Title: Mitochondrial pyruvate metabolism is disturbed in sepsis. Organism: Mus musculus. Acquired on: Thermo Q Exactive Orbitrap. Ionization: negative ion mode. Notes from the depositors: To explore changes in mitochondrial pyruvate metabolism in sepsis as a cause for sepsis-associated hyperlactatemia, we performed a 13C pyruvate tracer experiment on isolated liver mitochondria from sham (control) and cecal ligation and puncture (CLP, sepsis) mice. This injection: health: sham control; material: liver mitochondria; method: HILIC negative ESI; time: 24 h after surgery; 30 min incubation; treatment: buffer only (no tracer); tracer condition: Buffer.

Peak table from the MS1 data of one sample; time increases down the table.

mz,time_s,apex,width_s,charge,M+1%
343.225,1792,5.0e5,13,-,-
372.293,1792,4.9e5,12,-,-
415.258,1793,4.5e5,14,-,-
347.268,1794,4.7e5,16,-,-
213.074,1794,4.4e5,7,-,-
213.197,1794,4.4e5,19,-,-
461.150,1795,4.4e6,70,1,16
296.221,1795,2.7e6,14,1,17
227.212,1795,6.6e5,16,-,-
301.058,1795,4.4e5,56,-,-
401.129,1795,2.3e6,70,1,16
817.499,1795,1.6e6,72,-,-
621.304,1795,1.3e6,14,-,-
485.358,1795,1.3e6,13,1,27
480.308,1795,9.4e5,136,-,-
441.295,1795,8.1e5,21,-,-
439.103,1795,4.9e5,30,-,-
433.306,1796,1.7e6,14,1,27
429.332,1796,4.7e5,19,-,-
467.348,1797,1.5e6,19,1,29
99.009,1797,7.7e5,10,-,-
337.203,1798,1.0e7,11,1,16
397.305,1798,1.7e6,16,-,-
407.290,1798,6.7e5,16,-,-
542.453,1798,5.7e5,70,-,-
571.288,1799,8.5e6,11,1,27
550.458,1799,6.8e5,14,-,-
342.262,1800,1.2e6,14,-,-
407.326,1800,9.0e5,36,-,-
297.253,1802,5.9e5,18,-,-
403.295,1802,4.6e5,12,-,-
437.106,1803,1.1e6,40,-,-
557.288,1803,5.1e5,11,-,-
505.300,1803,1.2e6,9,1,26
496.267,1803,1.1e6,13,1,26
531.317,1803,5.3e5,11,-,-
380.278,1804,5.9e6,12,1,23
299.257,1804,1.8e6,18,1,20
483.272,1804,9.1e5,11,-,-
434.236,1805,9.5e5,10,1,30
269.186,1805,5.0e5,15,-,-
284.222,1805,1.0e7,26,1,17
100.933,1806,1.1e7,120,-,-
509.288,1806,8.8e6,11,1,26
345.241,1806,4.1e6,11,1,24
376.268,1806,1.7e6,16,-,-
483.343,1806,9.0e5,49,-,-
340.201,1806,2.2e6,13,-,-
300.236,1806,5.6e5,13,-,-
424.305,1806,4.8e5,21,-,-
381.229,1807,7.3e6,11,1,22
369.274,1807,2.7e6,14,-,-
339.197,1808,1.0e7,13,-,-
299.232,1808,3.3e6,13,-,-
321.241,1808,1.9e6,12,1,23
429.295,1808,1.1e6,15,1,29
377.271,1808,1.0e6,100,-,-
341.193,1808,4.8e5,12,-,-
424.341,1809,1.0e6,20,1,28
99.009,1809,7.2e5,12,-,-
793.499,1809,5.9e5,79,-,-
653.300,1809,5.8e5,9,-,-
597.304,1810,4.9e6,11,1,29
351.252,1810,1.4e6,13,1,19
368.278,1810,9.7e5,26,-,-
405.310,1810,5.0e5,14,-,-
405.285,1811,1.1e6,12,-,-
197.154,1811,1.6e6,13,1,14
386.289,1811,1.2e6,14,1,22
212.070,1812,4.6e5,18,-,-
354.262,1813,1.4e7,13,1,22
340.283,1813,4.9e5,13,-,-
213.074,1813,4.7e5,12,-,-
158.118,1813,6.4e6,235,-,-
425.256,1813,4.3e6,10,1,21
142.123,1813,3.7e6,14,1,9
376.260,1813,1.7e6,13,1,21
393.310,1814,1.7e6,14,1,25
430.364,1815,2.2e6,16,1,24
341.278,1815,4.6e5,40,-,-
431.311,1816,1.0e6,19,1,22
275.200,1816,9.3e5,14,1,25
478.328,1816,6.1e5,13,-,-
370.342,1817,6.1e5,17,-,-
418.306,1817,6.1e5,12,-,-
345.192,1817,4.6e5,13,-,-
469.283,1817,2.3e6,10,1,25
769.500,1817,1.5e6,94,1,53
99.009,1817,8.4e5,7,-,-
487.353,1818,5.6e5,23,-,-
333.218,1818,4.4e5,12,-,-
196.170,1819,1.7e6,37,1,13
114.092,1819,1.6e6,28,-,-
513.310,1820,1.2e6,11,1,31
304.226,1820,7.5e5,18,-,-
361.185,1820,6.3e5,13,-,-
409.234,1821,6.1e5,14,-,-
426.368,1821,4.8e5,44,-,-
585.304,1822,5.0e5,11,-,-
321.208,1822,1.1e6,11,-,-
368.326,1823,2.3e6,21,-,-
346.247,1823,1.7e6,13,1,21
496.411,1823,1.5e6,18,1,32
406.269,1823,1.4e6,12,1,21
404.303,1823,5.3e5,20,-,-
557.336,1823,5.0e5,10,-,-
239.201,1823,1.8e6,30,1,18
428.348,1824,4.0e6,14,1,27
272.222,1825,7.4e5,13,-,-
369.329,1825,5.1e5,20,-,-
441.368,1825,4.7e5,54,-,-
403.272,1825,1.1e6,16,-,-
158.118,1826,9.7e6,27,-,-
427.316,1826,5.8e6,16,-,-
401.300,1826,1.7e6,54,-,-
286.237,1826,5.2e5,14,-,-
213.074,1826,4.5e5,9,-,-
415.316,1826,1.4e7,29,1,22
227.212,1826,6.2e6,16,1,16
391.272,1826,1.7e6,39,1,24
416.300,1826,1.4e6,26,1,27
413.337,1826,1.2e6,18,-,-
486.390,1827,7.3e5,45,-,-
353.315,1827,5.7e5,14,-,-
392.290,1828,4.4e6,229,1,10
428.320,1828,1.3e6,16,-,-
139.076,1828,9.1e5,17,-,-
285.242,1828,4.4e5,17,-,-
393.283,1828,7.5e5,126,-,-
253.364,1829,6.0e6,2,-,-
413.373,1829,5.5e6,14,-,-
283.238,1830,4.3e6,15,-,-
240.232,1830,9.5e5,12,-,-
334.237,1830,4.5e5,22,-,-
422.326,1830,8.8e5,28,-,-
417.322,1830,6.1e5,20,-,-
414.376,1831,1.4e6,14,-,-
248.201,1832,8.0e5,14,-,-
253.364,1833,1.0e7,11,1,3
252.357,1833,1.6e6,12,-,-
159.122,1833,8.7e5,40,-,-
501.353,1833,8.1e5,18,1,30
284.241,1833,7.7e5,14,-,-
340.283,1833,5.1e5,14,-,-
213.074,1834,5.1e5,8,-,-
123.012,1834,9.6e5,79,-,-
415.352,1834,5.5e5,30,-,-
445.319,1835,5.3e5,14,-,-
353.278,1836,1.3e6,14,1,24
526.458,1837,1.5e6,19,1,29
325.215,1837,5.9e6,11,1,23
468.380,1838,1.1e6,14,-,-
172.098,1838,3.1e6,17,1,11
338.268,1838,8.3e5,14,-,-
408.358,1838,6.9e5,13,-,-
418.335,1839,6.1e5,25,-,-
241.216,1840,4.9e6,15,1,18
424.341,1840,1.9e6,17,1,27
369.274,1840,1.5e6,13,1,23
323.257,1840,5.9e5,14,-,-
277.216,1841,1.1e7,2,-,-
417.331,1841,2.8e6,24,-,-
499.338,1841,6.3e5,18,-,-
115.919,1841,5.8e5,12,-,-
213.074,1841,5.0e5,8,-,-
530.369,1843,8.8e5,13,1,32
353.267,1843,7.9e5,16,-,-
589.469,1843,6.6e5,65,-,-
403.316,1844,9.0e5,21,1,29
427.389,1844,1.4e7,14,1,27
483.379,1844,2.7e6,18,1,25
465.405,1844,4.3e5,16,-,-
355.294,1845,6.6e6,26,1,20
406.306,1845,2.2e6,295,-,-
588.466,1845,1.9e6,64,-,-
299.269,1845,1.4e6,26,1,18
303.222,1845,7.9e5,11,-,-
423.357,1845,5.6e5,19,-,-
254.248,1845,2.3e6,15,1,17
429.396,1846,4.9e5,14,-,-
318.242,1846,3.9e6,13,1,21
322.273,1848,5.0e5,12,-,-
382.294,1848,3.1e6,13,1,23
473.281,1849,6.1e6,10,1,32
384.321,1849,7.8e5,16,-,-
212.070,1849,4.7e5,4,-,-
253.216,1850,1.1e7,2,-,-
279.223,1850,5.6e5,13,-,-
444.343,1850,1.3e6,17,-,-
409.342,1850,7.6e5,32,1,29
324.252,1850,5.1e5,15,-,-
524.299,1851,4.8e6,13,1,26
761.579,1852,9.6e5,110,1,51
213.074,1852,5.1e5,14,-,-
471.332,1852,1.0e6,10,1,27
265.216,1853,6.9e5,14,-,-
863.559,1853,5.4e5,125,-,-
628.502,1853,4.9e5,69,-,-
359.289,1854,1.1e6,24,-,-
471.379,1854,6.7e5,21,-,-
225.196,1854,4.6e5,15,-,-
299.257,1855,4.9e6,14,1,21
839.560,1855,1.4e6,259,-,-
627.498,1856,1.0e6,76,-,-
585.491,1856,7.8e5,11,1,38
212.080,1856,4.5e5,18,-,-
401.337,1857,1.6e6,20,-,-
388.295,1857,5.7e5,12,-,-
442.363,1857,4.7e5,13,-,-
253.223,1859,6.9e5,10,-,-
448.316,1859,6.9e5,14,-,-
402.340,1859,4.5e5,15,-,-
397.305,1860,1.2e6,15,1,29
253.210,1860,8.0e5,9,-,-
253.210,1860,8.1e5,10,-,-
312.253,1860,5.7e5,23,-,-
507.441,1860,4.6e5,10,-,-
405.302,1861,9.8e6,303,-,-
838.557,1861,2.8e6,254,-,-
455.347,1861,8.2e5,15,1,31
314.268,1861,6.3e5,11,-,-
840.563,1861,4.6e5,155,-,-
383.172,1861,4.2e6,133,1,12
384.172,1862,4.9e5,87,-,-
323.151,1863,9.7e5,75,-,-
524.277,1864,6.8e6,22,1,28
581.457,1864,8.3e5,6,1,33
328.223,1864,5.3e5,5,-,-
437.235,1864,4.6e5,11,-,-
500.277,1865,1.0e7,21,1,28
810.526,1865,1.0e6,95,-,-
409.234,1865,5.9e5,11,-,-
554.385,1865,4.8e5,12,-,-
376.320,1865,7.5e5,17,-,-
585.342,1865,6.3e5,10,1,34
655.472,1866,1.2e7,10,1,47
363.207,1866,7.1e6,14,1,25
283.241,1866,1.9e6,12,1,25
673.522,1866,1.3e6,14,1,56
328.224,1866,6.6e5,6,-,-
125.097,1866,5.3e5,14,-,-
81.810,1866,5.1e5,11,-,-
632.492,1866,4.6e5,48,-,-
659.506,1867,3.2e6,13,1,47
477.280,1867,1.0e6,20,-,-
427.157,1867,5.5e5,11,-,-
212.070,1867,5.4e5,15,-,-
788.541,1867,4.5e5,96,-,-
443.347,1867,7.3e5,56,1,23
755.628,1868,7.8e5,9,1,51
327.247,1868,4.6e5,10,-,-
528.474,1868,9.8e5,29,-,-
213.074,1868,5.2e5,15,-,-
254.248,1869,3.2e6,11,1,17
327.241,1869,1.6e6,13,1,23
325.272,1869,9.7e5,13,-,-
476.277,1869,3.6e6,22,-,-
773.591,1870,7.3e5,14,-,-
330.241,1870,5.4e5,5,-,-
283.236,1870,4.4e5,14,-,-
241.216,1871,7.7e6,13,1,18
327.217,1871,8.8e5,12,-,-
366.208,1871,4.8e5,13,-,-
267.243,1872,1.4e6,14,1,18
212.070,1872,5.2e5,12,-,-
811.529,1872,4.9e5,99,-,-
454.352,1873,6.4e5,13,-,-
306.241,1873,4.4e5,3,-,-
631.472,1874,1.1e7,7,1,48
117.919,1874,1.5e6,166,-,-
439.315,1874,1.1e6,16,-,-
556.385,1874,1.1e6,13,1,40
862.556,1874,1.0e6,196,-,-
304.224,1874,7.5e5,3,-,-
212.069,1874,5.4e5,22,-,-
311.167,1874,4.3e5,27,-,-
867.513,1875,1.1e6,31,-,-
745.500,1875,1.1e6,33,-,-
843.514,1875,9.7e5,39,-,-
731.628,1875,7.0e5,7,1,52
306.241,1875,6.8e5,3,-,-
100.926,1875,6.3e5,68,-,-
75.810,1875,8.6e5,12,-,-
887.561,1875,8.6e5,35,-,-
682.576,1875,7.1e5,10,1,54
447.342,1875,5.2e5,13,-,-
403.156,1876,7.1e5,11,-,-
385.234,1876,6.3e5,14,-,-
116.921,1876,5.5e6,139,-,-
132.923,1876,4.4e6,152,-,-
304.225,1876,8.4e5,13,-,-
133.923,1876,5.4e5,96,-,-
147.030,1876,4.9e5,26,-,-
341.278,1877,6.4e5,14,-,-
259.235,1877,6.1e5,11,-,-
844.518,1877,5.9e5,54,-,-
425.336,1878,2.0e6,14,1,30
808.510,1878,6.2e5,33,-,-
868.517,1878,6.1e5,29,-,-
628.362,1878,5.8e5,12,-,-
101.934,1879,2.1e6,150,-,-
339.299,1879,1.8e6,15,-,-
650.525,1879,9.8e5,14,-,-
145.014,1879,5.5e5,43,-,-
339.207,1879,6.3e6,13,1,28
303.222,1879,3.3e6,11,-,-
128.950,1879,1.6e6,146,-,-
749.591,1879,1.4e6,14,1,45
369.239,1879,6.1e5,30,-,-
746.503,1879,5.2e5,25,-,-
762.505,1880,6.5e6,128,1,50
584.476,1880,6.2e6,9,1,22
387.320,1880,4.3e6,18,1,27
635.506,1880,3.9e6,12,1,47
493.363,1880,2.1e6,11,-,-
923.499,1880,1.1e6,9,-,-
556.433,1880,1.0e6,14,-,-
361.233,1880,8.5e5,13,-,-
306.241,1880,8.0e5,9,-,-
413.234,1880,6.5e5,13,-,-
411.321,1880,6.0e5,22,-,-
659.580,1880,5.2e5,19,-,-
363.276,1880,4.8e5,11,-,-
559.307,1880,4.8e5,29,-,-
303.242,1880,2.7e6,9,-,-
461.247,1880,6.5e5,10,-,-
213.074,1880,6.4e5,13,-,-
72.717,1880,6.2e5,10,-,-
117.925,1880,5.7e5,72,-,-
340.302,1880,4.6e5,16,-,-
303.224,1881,3.3e6,7,-,-
367.242,1881,1.8e6,33,-,-
102.932,1881,6.1e5,62,-,-
559.473,1881,9.3e6,11,1,39
649.522,1881,2.1e6,14,-,-
325.236,1881,1.1e6,13,1,34
389.234,1881,8.3e5,11,-,-
924.503,1881,4.5e5,11,-,-
303.285,1881,4.5e5,11,-,-
738.506,1882,4.4e6,135,-,-
494.367,1882,5.3e5,13,-,-
677.582,1882,4.9e5,9,-,-
339.252,1882,4.7e5,13,-,-
533.391,1883,4.8e5,14,-,-
131.944,1883,3.3e6,260,-,-
279.239,1883,2.9e6,11,-,-
132.942,1883,9.3e5,110,-,-
846.561,1883,5.2e5,11,-,-
432.383,1883,4.5e5,26,-,-
331.225,1883,4.5e5,12,-,-
455.420,1884,6.6e5,26,-,-
559.407,1884,4.8e5,13,-,-
170.118,1884,2.2e6,21,-,-
282.240,1884,6.5e5,11,-,-
281.238,1885,9.8e6,13,1,5
279.225,1885,4.5e6,9,1,18
279.223,1885,4.4e6,12,1,19
213.074,1885,5.1e5,6,-,-
408.310,1885,4.6e5,15,-,-
611.507,1885,2.3e6,13,1,42
532.388,1885,8.9e5,17,-,-
402.311,1885,5.9e5,12,-,-
626.525,1885,5.1e5,12,-,-
279.219,1886,1.3e6,10,-,-
764.511,1886,8.2e5,85,-,-
462.332,1886,6.9e5,14,-,-
113.024,1887,1.7e6,28,-,-
99.926,1887,5.1e6,260,-,-
113.926,1887,2.7e6,173,-,-
315.207,1887,1.9e6,12,1,21
625.522,1887,1.1e6,14,-,-
280.228,1887,9.1e5,9,-,-
822.561,1887,5.6e5,13,-,-
280.243,1887,5.6e5,13,-,-
798.562,1887,4.6e5,15,-,-
626.345,1888,1.5e6,26,1,50
279.243,1888,1.0e6,12,-,-
369.274,1888,8.3e5,15,-,-
725.592,1888,8.1e5,13,1,43
469.436,1888,5.7e5,12,1,42
1034.770,1888,5.4e5,10,-,-
413.337,1888,4.6e5,29,-,-
386.289,1890,1.7e6,18,-,-
457.363,1891,2.6e6,53,1,30
337.284,1891,2.0e6,24,-,-
267.232,1892,7.4e6,14,1,17
326.268,1893,2.8e6,18,1,21
658.577,1893,8.7e5,20,-,-
603.349,1893,7.6e5,22,-,-
338.287,1893,4.6e5,25,-,-
430.364,1894,5.0e5,14,-,-
416.309,1894,4.5e5,21,-,-
469.363,1895,1.9e6,18,1,34
414.312,1895,1.5e6,17,-,-
602.346,1895,2.1e6,25,-,-
91.060,1895,4.7e5,30,-,-
579.349,1896,1.3e6,25,1,21
255.232,1896,8.8e6,5,-,-
378.335,1896,5.5e6,14,-,-
424.341,1896,1.6e6,14,1,31
